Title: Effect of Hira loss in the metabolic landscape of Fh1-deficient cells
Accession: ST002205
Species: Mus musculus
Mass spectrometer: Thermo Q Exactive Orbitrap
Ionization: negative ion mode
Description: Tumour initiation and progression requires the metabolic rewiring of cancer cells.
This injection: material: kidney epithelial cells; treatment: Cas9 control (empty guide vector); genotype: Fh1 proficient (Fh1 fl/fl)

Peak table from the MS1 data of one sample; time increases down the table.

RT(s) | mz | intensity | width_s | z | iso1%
339 | 80.965 | 3.3e5 | 142 | - | -
339 | 239.093 | 2.8e5 | 52 | - | -
339 | 325.157 | 1.8e5 | 23 | 1 | 26
339 | 312.973 | 1.6e5 | 83 | - | -
339 | 126.020 | 1.2e5 | 41 | - | -
340 | 123.116 | 2.8e5 | 17 | - | -
340 | 224.791 | 1.6e5 | 108 | - | -
341 | 298.088 | 9.8e4 | 16 | - | -
341 | 93.001 | 8.6e4 | 76 | - | -
342 | 80.917 | 2.8e5 | 37 | - | -
342 | 224.093 | 1.9e5 | 147 | - | -
343 | 199.134 | 8.6e4 | 57 | - | -
346 | 116.080 | 1.9e5 | 72 | - | -
346 | 219.187 | 9.1e4 | 45 | - | -
347 | 416.046 | 2.4e5 | 26 | - | -
348 | 125.900 | 1.1e5 | 17 | - | -
348 | 167.054 | 1.0e5 | 5 | - | -
350 | 107.934 | 1.0e5 | 79 | - | -
353 | 242.080 | 1.0e6 | 28 | - | -
354 | 362.150 | 1.2e5 | 14 | - | -
354 | 149.046 | 1.1e5 | 27 | - | -
355 | 321.167 | 3.0e5 | 15 | - | -
355 | 332.017 | 1.3e5 | 16 | - | -
355 | 254.039 | 8.9e4 | 13 | - | -
356 | 227.093 | 2.4e5 | 136 | - | -
356 | 171.078 | 1.8e5 | 36 | - | -
356 | 277.109 | 8.7e4 | 51 | - | -
357 | 266.125 | 5.2e5 | 14 | 1 | 12
357 | 333.013 | 4.9e5 | 16 | 1 | 13
357 | 310.120 | 2.1e5 | 12 | - | -
357 | 214.057 | 1.5e5 | 16 | - | -
357 | 202.073 | 8.8e4 | 48 | - | -
357 | 280.104 | 8.7e4 | 13 | - | -
359 | 311.116 | 8.6e5 | 14 | 1 | 12
359 | 80.917 | 7.8e5 | 6 | - | -
359 | 187.038 | 1.1e5 | 19 | - | -
359 | 125.901 | 1.1e5 | 10 | - | -
359 | 389.194 | 1.0e5 | 12 | - | -
359 | 300.040 | 8.3e4 | 71 | - | -
360 | 78.919 | 9.4e5 | 6 | - | -
360 | 173.046 | 6.4e5 | 173 | - | -
360 | 255.036 | 3.1e5 | 17 | - | -
360 | 118.051 | 2.6e5 | 62 | - | -
360 | 211.062 | 1.9e5 | 144 | - | -
360 | 216.100 | 1.7e5 | 27 | - | -
360 | 265.074 | 1.3e5 | 17 | - | -
360 | 114.052 | 1.1e5 | 8 | - | -
360 | 177.058 | 1.0e5 | 17 | - | -
360 | 410.991 | 9.8e4 | 15 | - | -
361 | 114.060 | 1.2e5 | 13 | - | -
362 | 73.029 | 4.6e5 | 157 | - | -
362 | 201.077 | 3.2e5 | 148 | - | -
362 | 105.019 | 2.4e5 | 38 | - | -
362 | 203.057 | 1.2e5 | 130 | - | -
363 | 140.919 | 5.1e5 | 6 | - | -
363 | 189.077 | 9.1e4 | 64 | - | -
364 | 187.061 | 3.8e5 | 155 | - | -
364 | 189.132 | 1.0e5 | 125 | - | -
366 | 230.988 | 6.4e5 | 16 | 1 | 7
366 | 288.022 | 3.6e5 | 20 | - | -
366 | 205.083 | 1.8e5 | 62 | - | -
366 | 325.145 | 1.7e5 | 23 | - | -
366 | 262.145 | 1.1e5 | 133 | - | -
366 | 190.016 | 8.5e4 | 148 | - | -
366 | 79.957 | 8.4e4 | 8 | - | -
367 | 268.740 | 5.8e5 | 37 | - | -
367 | 167.852 | 4.1e5 | 26 | - | -
367 | 137.987 | 9.8e4 | 42 | - | -
367 | 115.053 | 9.1e4 | 5 | - | -
368 | 93.035 | 1.1e6 | 38 | - | -
368 | 142.051 | 2.5e5 | 23 | - | -
369 | 140.920 | 8.1e5 | 7 | - | -
369 | 264.743 | 2.3e5 | 38 | - | -
369 | 256.087 | 1.2e5 | 120 | - | -
369 | 167.054 | 9.7e4 | 22 | - | -
369 | 464.132 | 9.0e4 | 22 | - | -
373 | 461.131 | 4.0e5 | 24 | 1 | 24
373 | 106.041 | 2.8e5 | 6 | - | -
373 | 256.880 | 1.8e5 | 27 | - | -
373 | 300.010 | 1.4e5 | 24 | - | -
373 | 83.025 | 1.2e5 | 6 | - | -
373 | 302.008 | 1.0e5 | 27 | - | -
374 | 301.684 | 2.6e5 | 18 | - | -
374 | 290.007 | 2.3e5 | 24 | - | -
374 | 373.103 | 9.5e4 | 22 | - | -
374 | 331.862 | 9.4e4 | 27 | - | -
375 | 142.917 | 1.1e6 | 14 | - | -
375 | 167.054 | 9.5e4 | 6 | - | -
376 | 140.920 | 1.1e6 | 7 | - | -
376 | 129.092 | 9.9e5 | 96 | - | -
376 | 169.850 | 6.4e5 | 26 | - | -
376 | 171.848 | 1.8e5 | 28 | - | -
376 | 375.101 | 9.3e4 | 26 | - | -
377 | 266.741 | 5.8e5 | 40 | - | -
377 | 303.682 | 3.1e5 | 19 | - | -
377 | 270.739 | 2.4e5 | 37 | - | -
377 | 220.767 | 1.6e5 | 26 | - | -
377 | 166.047 | 8.6e4 | 65 | - | -
378 | 142.917 | 9.0e5 | 15 | - | -
378 | 330.862 | 5.9e5 | 28 | - | -
378 | 224.763 | 3.0e5 | 26 | - | -
378 | 302.683 | 2.6e5 | 21 | - | -
378 | 305.680 | 1.7e5 | 19 | - | -
378 | 111.045 | 9.2e4 | 153 | - | -
378 | 219.165 | 8.9e4 | 37 | - | -
380 | 332.860 | 6.2e5 | 26 | - | -
380 | 306.679 | 2.4e5 | 22 | 1 | 20
380 | 292.005 | 2.3e5 | 26 | - | -
381 | 110.072 | 8.5e4 | 68 | - | -
382 | 140.920 | 9.0e5 | 11 | - | -
382 | 222.765 | 3.7e5 | 27 | - | -
382 | 304.681 | 3.6e5 | 20 | - | -
382 | 377.143 | 3.2e5 | 97 | - | -
382 | 253.884 | 2.6e5 | 28 | - | -
382 | 255.882 | 2.5e5 | 27 | - | -
383 | 250.037 | 1.3e5 | 91 | - | -
383 | 333.860 | 1.0e5 | 23 | - | -
384 | 167.054 | 9.5e4 | 19 | - | -
387 | 260.731 | 1.5e5 | 9 | - | -
388 | 258.733 | 1.4e5 | 8 | - | -
388 | 166.062 | 1.0e5 | 62 | - | -
388 | 219.187 | 9.0e4 | 19 | - | -
388 | 262.729 | 9.0e4 | 11 | - | -
389 | 123.902 | 3.5e5 | 14 | - | -
389 | 178.816 | 2.7e5 | 9 | - | -
389 | 180.813 | 1.2e5 | 11 | - | -
389 | 125.900 | 1.1e5 | 8 | - | -
390 | 176.818 | 1.6e5 | 9 | - | -
390 | 214.784 | 1.6e5 | 9 | - | -
391 | 213.784 | 1.6e5 | 8 | - | -
391 | 216.781 | 1.5e5 | 9 | - | -
391 | 215.782 | 1.3e5 | 7 | - | -
394 | 197.808 | 9.9e4 | 17 | - | -
395 | 222.792 | 2.6e5 | 13 | - | -
395 | 220.793 | 1.6e5 | 13 | - | -
395 | 224.791 | 1.6e5 | 13 | - | -
395 | 224.013 | 1.2e5 | 10 | - | -
395 | 287.912 | 1.2e5 | 9 | - | -
396 | 171.832 | 5.3e5 | 20 | - | -
396 | 201.041 | 9.5e4 | 16 | - | -
396 | 174.829 | 8.9e4 | 16 | - | -
396 | 198.981 | 8.6e4 | 14 | - | -
398 | 169.834 | 9.9e5 | 19 | - | -
398 | 167.837 | 8.1e5 | 20 | - | -
398 | 80.916 | 6.7e5 | 6 | - | -
398 | 170.834 | 3.7e5 | 39 | - | -
398 | 172.830 | 2.1e5 | 22 | - | -
398 | 212.024 | 1.5e5 | 49 | - | -
398 | 173.829 | 1.2e5 | 15 | - | -
399 | 134.865 | 8.2e5 | 52 | - | -
399 | 168.837 | 2.4e5 | 39 | - | -
401 | 113.025 | 4.6e5 | 8 | - | -
401 | 178.844 | 2.5e5 | 34 | - | -
401 | 71.014 | 2.2e5 | 9 | - | -
401 | 180.840 | 2.1e5 | 36 | - | -
401 | 199.098 | 1.2e5 | 163 | - | -
401 | 418.172 | 1.0e5 | 14 | - | -
402 | 134.895 | 1.1e6 | 14 | - | -
402 | 154.037 | 8.8e5 | 30 | - | -
402 | 176.844 | 3.6e5 | 30 | - | -
402 | 216.088 | 1.7e5 | 35 | - | -
402 | 135.895 | 1.5e5 | 25 | - | -
402 | 195.811 | 8.5e4 | 15 | - | -
403 | 136.892 | 4.3e5 | 36 | - | -
403 | 101.024 | 4.0e5 | 83 | - | -
403 | 242.052 | 1.4e5 | 17 | - | -
403 | 327.109 | 1.2e5 | 36 | - | -
403 | 261.056 | 1.2e5 | 9 | - | -
403 | 361.975 | 8.7e4 | 18 | - | -
404 | 258.057 | 1.5e5 | 13 | - | -
404 | 319.071 | 8.7e4 | 10 | - | -
405 | 256.060 | 3.8e5 | 18 | - | -
405 | 459.143 | 1.5e5 | 13 | - | -
406 | 143.035 | 7.4e5 | 34 | - | -
406 | 457.146 | 2.6e5 | 46 | - | -
406 | 515.105 | 1.7e5 | 16 | - | -
406 | 668.234 | 1.1e5 | 20 | - | -
406 | 517.102 | 1.1e5 | 20 | - | -
408 | 311.114 | 3.2e5 | 38 | - | -
408 | 217.016 | 1.1e5 | 8 | - | -
408 | 279.039 | 1.0e5 | 31 | - | -
408 | 404.189 | 1.0e5 | 19 | - | -
408 | 308.116 | 9.4e4 | 9 | - | -
408 | 315.094 | 8.8e4 | 5 | - | -
409 | 113.025 | 7.7e5 | 8 | - | -
409 | 101.024 | 4.6e5 | 5 | - | -
409 | 152.872 | 2.7e5 | 39 | - | -
409 | 214.952 | 1.4e5 | 22 | - | -
409 | 397.117 | 1.3e5 | 9 | - | -
410 | 323.080 | 9.1e5 | 24 | 1 | 15
410 | 322.083 | 2.6e5 | 20 | - | -
410 | 296.115 | 2.1e5 | 40 | - | -
410 | 91.778 | 1.9e5 | 15 | - | -
410 | 307.085 | 1.0e5 | 6 | - | -
410 | 355.141 | 1.0e5 | 23 | - | -
410 | 556.161 | 8.8e4 | 12 | - | -
410 | 317.125 | 8.6e4 | 25 | - | -
411 | 215.022 | 8.5e5 | 23 | - | -
411 | 215.042 | 6.3e5 | 21 | - | -
411 | 71.014 | 4.2e5 | 10 | - | -
411 | 87.009 | 3.9e5 | 151 | - | -
411 | 549.058 | 3.2e5 | 21 | - | -
411 | 217.019 | 3.1e5 | 22 | - | -
411 | 445.084 | 2.3e5 | 17 | - | -
411 | 554.159 | 1.6e5 | 9 | - | -
411 | 178.840 | 1.3e5 | 32 | - | -
411 | 245.067 | 1.2e5 | 24 | - | -
412 | 101.024 | 5.2e5 | 17 | - | -
412 | 85.029 | 3.7e5 | 36 | - | -
412 | 149.046 | 2.5e5 | 23 | - | -
412 | 162.049 | 1.8e5 | 16 | - | -
412 | 295.008 | 1.7e5 | 13 | - | -
412 | 125.025 | 1.5e5 | 25 | - | -
412 | 440.166 | 1.2e5 | 27 | - | -
413 | 217.021 | 2.2e5 | 17 | - | -
413 | 215.115 | 1.7e5 | 15 | - | -
413 | 367.130 | 1.5e5 | 12 | - | -
413 | 660.201 | 1.1e5 | 7 | - | -
414 | 471.080 | 6.6e5 | 20 | 1 | 23
414 | 548.062 | 2.4e5 | 18 | - | -
414 | 247.041 | 2.4e5 | 24 | - | -
414 | 555.156 | 2.3e5 | 14 | - | -
414 | 204.056 | 1.9e5 | 17 | - | -
414 | 244.120 | 1.7e5 | 42 | - | -
414 | 403.083 | 1.5e5 | 9 | - | -
414 | 308.058 | 9.8e4 | 13 | - | -
414 | 385.152 | 9.1e4 | 7 | - | -
414 | 133.052 | 8.9e4 | 8 | - | -
416 | 113.025 | 8.1e5 | 13 | - | -
416 | 360.131 | 5.0e5 | 16 | 1 | 9
416 | 310.130 | 3.5e5 | 38 | - | -
416 | 470.084 | 3.2e5 | 21 | - | -
416 | 439.986 | 1.4e5 | 9 | - | -
416 | 127.026 | 1.3e5 | 9 | - | -
416 | 240.033 | 8.8e4 | 21 | - | -
417 | 205.053 | 6.5e5 | 23 | - | -
417 | 154.869 | 1.7e5 | 38 | - | -
417 | 217.016 | 9.4e4 | 13 | - | -
418 | 360.012 | 1.0e6 | 22 | - | -
418 | 293.011 | 3.4e5 | 21 | - | -
418 | 73.029 | 3.3e5 | 51 | - | -
418 | 215.018 | 3.1e5 | 20 | - | -
418 | 437.989 | 1.6e5 | 15 | - | -
418 | 275.000 | 1.4e5 | 9 | - | -
418 | 279.099 | 1.4e5 | 23 | - | -
418 | 550.060 | 1.3e5 | 14 | - | -
418 | 459.143 | 1.2e5 | 8 | - | -
418 | 311.169 | 1.2e5 | 23 | - | -
419 | 245.044 | 6.5e5 | 28 | - | -
419 | 163.040 | 1.9e5 | 24 | - | -
419 | 507.057 | 1.8e5 | 17 | - | -
419 | 162.041 | 1.7e5 | 22 | - | -
419 | 215.117 | 1.6e5 | 21 | - | -
419 | 201.041 | 8.7e4 | 9 | - | -
419 | 211.040 | 8.6e4 | 9 | - | -
420 | 354.033 | 4.6e5 | 16 | 1 | 21
420 | 241.030 | 2.3e5 | 20 | - | -
420 | 290.089 | 1.3e5 | 20 | - | -
420 | 404.093 | 1.2e5 | 12 | - | -
421 | 318.011 | 7.6e5 | 23 | - | -
421 | 391.155 | 6.9e5 | 21 | 1 | 19
421 | 238.026 | 6.4e5 | 23 | - | -
421 | 438.986 | 4.1e5 | 23 | - | -
421 | 383.123 | 4.0e5 | 17 | 1 | 24
421 | 246.110 | 3.0e5 | 24 | - | -
421 | 245.115 | 2.7e5 | 24 | - | -
421 | 368.117 | 2.5e5 | 12 | - | -
421 | 419.012 | 2.0e5 | 22 | - | -
421 | 294.180 | 1.4e5 | 22 | - | -
421 | 201.089 | 1.0e5 | 14 | - | -
421 | 441.082 | 9.2e4 | 10 | - | -
421 | 509.070 | 8.3e4 | 15 | - | -
423 | 449.114 | 5.6e5 | 27 | 1 | 22
423 | 419.178 | 5.5e5 | 30 | 1 | 23
423 | 418.185 | 4.1e5 | 22 | - | -
423 | 329.153 | 3.1e5 | 30 | - | -
423 | 240.023 | 2.4e5 | 14 | - | -
423 | 306.077 | 2.1e5 | 20 | - | -
423 | 422.160 | 1.6e5 | 30 | - | -
423 | 331.150 | 1.4e5 | 21 | - | -
423 | 113.061 | 1.4e5 | 41 | - | -
423 | 141.003 | 1.4e5 | 24 | - | -
423 | 187.042 | 1.2e5 | 18 | - | -
423 | 270.899 | 1.1e5 | 21 | - | -
423 | 300.040 | 1.0e5 | 8 | - | -
423 | 243.027 | 1.0e5 | 12 | - | -
423 | 396.985 | 9.7e4 | 9 | - | -
423 | 438.170 | 9.2e4 | 16 | - | -
423 | 254.000 | 9.0e4 | 13 | - | -
423 | 132.955 | 8.5e4 | 10 | - | -
423 | 351.146 | 8.4e4 | 21 | - | -
424 | 273.102 | 1.7e5 | 25 | - | -
424 | 361.142 | 1.5e5 | 10 | - | -
424 | 168.078 | 1.5e5 | 18 | - | -
424 | 242.104 | 1.4e5 | 22 | - | -
424 | 232.094 | 1.4e5 | 23 | - | -
424 | 79.956 | 1.1e5 | 14 | - | -
424 | 271.120 | 8.5e4 | 7 | - | -
425 | 196.075 | 3.5e5 | 18 | - | -
425 | 285.035 | 1.5e5 | 18 | - | -
425 | 198.072 | 1.3e5 | 17 | - | -
425 | 344.151 | 1.3e5 | 12 | - | -
425 | 364.133 | 1.1e5 | 13 | - | -
425 | 175.073 | 1.1e5 | 10 | - | -
425 | 203.023 | 9.5e4 | 17 | - | -
425 | 507.073 | 9.0e4 | 9 | - | -
425 | 422.981 | 8.5e4 | 8 | - | -
426 | 218.041 | 6.4e5 | 16 | - | -
426 | 285.027 | 1.8e5 | 28 | - | -
426 | 140.011 | 1.3e5 | 25 | - | -
426 | 252.066 | 1.2e5 | 13 | - | -
426 | 303.086 | 9.4e4 | 16 | - | -
427 | 259.131 | 1.6e5 | 13 | - | -
427 | 130.957 | 1.3e5 | 14 | - | -
427 | 76.970 | 1.1e5 | 5 | - | -
427 | 158.054 | 9.5e4 | 6 | - | -
427 | 294.021 | 8.6e4 | 9 | - | -
428 | 239.004 | 5.0e5 | 27 | - | -
428 | 212.929 | 3.6e5 | 20 | - | -
428 | 146.083 | 3.4e5 | 18 | - | -
428 | 288.121 | 3.0e5 | 24 | - | -
428 | 226.109 | 2.9e5 | 31 | - | -
428 | 268.902 | 2.3e5 | 25 | - | -
428 | 253.942 | 1.9e5 | 23 | - | -
428 | 328.169 | 1.7e5 | 14 | - | -
428 | 173.093 | 1.6e5 | 21 | - | -
428 | 184.109 | 1.5e5 | 27 | - | -
428 | 178.055 | 1.5e5 | 44 | - | -
428 | 390.887 | 1.4e5 | 19 | - | -
428 | 347.139 | 1.4e5 | 18 | - | -
428 | 145.062 | 1.3e5 | 21 | - | -
428 | 238.008 | 1.2e5 | 19 | - | -
428 | 316.981 | 1.2e5 | 23 | - | -
428 | 173.958 | 1.2e5 | 27 | - | -
428 | 272.055 | 1.1e5 | 8 | - | -
428 | 464.982 | 9.8e4 | 15 | - | -
428 | 310.903 | 9.4e4 | 20 | - | -
428 | 314.141 | 8.6e4 | 5 | - | -
429 | 172.958 | 1.1e6 | 27 | - | -
429 | 287.912 | 4.0e5 | 20 | 1 | 14
429 | 364.890 | 2.4e5 | 19 | - | -
429 | 250.051 | 2.1e5 | 42 | - | -
429 | 188.093 | 2.0e5 | 24 | - | -
429 | 233.925 | 1.6e5 | 25 | - | -
429 | 333.916 | 1.3e5 | 20 | - | -
429 | 207.072 | 1.3e5 | 20 | - | -
429 | 406.903 | 1.0e5 | 21 | - | -
429 | 182.071 | 9.8e4 | 23 | - | -
429 | 290.906 | 9.8e4 | 19 | - | -
431 | 132.947 | 2.6e5 | 22 | - | -
431 | 335.903 | 1.3e5 | 15 | - | -
431 | 392.884 | 8.7e4 | 16 | - | -
432 | 118.051 | 4.7e5 | 20 | - | -
432 | 234.931 | 4.4e5 | 22 | - | -
432 | 205.075 | 3.6e5 | 22 | - | -
432 | 96.922 | 1.6e5 | 30 | - | -
432 | 76.970 | 1.2e5 | 15 | - | -
432 | 440.873 | 1.1e5 | 13 | - | -
433 | 258.922 | 6.0e5 | 23 | - | -
433 | 336.899 | 5.4e5 | 19 | - | -
433 | 311.913 | 4.7e5 | 22 | - | -
433 | 174.947 | 3.7e5 | 19 | - | -
433 | 329.923 | 3.6e5 | 22 | - | -
433 | 170.102 | 3.4e5 | 20 | - | -
433 | 304.017 | 2.8e5 | 34 | - | -
433 | 306.014 | 2.3e5 | 29 | - | -
433 | 236.928 | 2.2e5 | 19 | - | -
433 | 154.948 | 2.1e5 | 27 | - | -
433 | 366.887 | 1.1e5 | 19 | - | -
433 | 302.929 | 9.7e4 | 19 | - | -
433 | 246.070 | 9.1e4 | 7 | - | -
433 | 414.877 | 8.7e4 | 13 | - | -
433 | 396.866 | 8.5e4 | 15 | - | -
433 | 132.067 | 8.4e4 | 9 | - | -
434 | 232.925 | 1.0e6 | 25 | - | -
434 | 291.067 | 1.1e5 | 15 | - | -
434 | 78.959 | 1.0e5 | 19 | - | -
434 | 275.936 | 9.2e4 | 17 | - | -
434 | 234.922 | 9.2e4 | 22 | - | -
435 | 92.928 | 1.2e6 | 8 | - | -
435 | 94.925 | 8.3e5 | 15 | - | -
435 | 134.944 | 9.3e4 | 21 | - | -
436 | 252.942 | 9.2e5 | 23 | - | -
436 | 332.917 | 7.4e5 | 22 | - | -
436 | 193.014 | 6.2e5 | 13 | - | -
436 | 114.031 | 5.6e5 | 13 | - | -
436 | 276.932 | 4.2e5 | 21 | - | -
436 | 254.939 | 3.7e5 | 23 | - | -
436 | 197.958 | 3.1e5 | 23 | - | -
436 | 289.070 | 3.1e5 | 19 | - | -
436 | 195.011 | 2.2e5 | 13 | - | -
436 | 346.892 | 1.6e5 | 23 | - | -
436 | 97.004 | 1.5e5 | 12 | - | -
436 | 158.034 | 1.3e5 | 12 | - | -
436 | 337.899 | 1.3e5 | 16 | - | -
436 | 315.906 | 1.2e5 | 17 | - | -
436 | 233.935 | 1.2e5 | 20 | - | -
436 | 380.906 | 1.2e5 | 17 | - | -
436 | 356.916 | 1.1e5 | 20 | - | -
436 | 198.061 | 9.9e4 | 15 | - | -
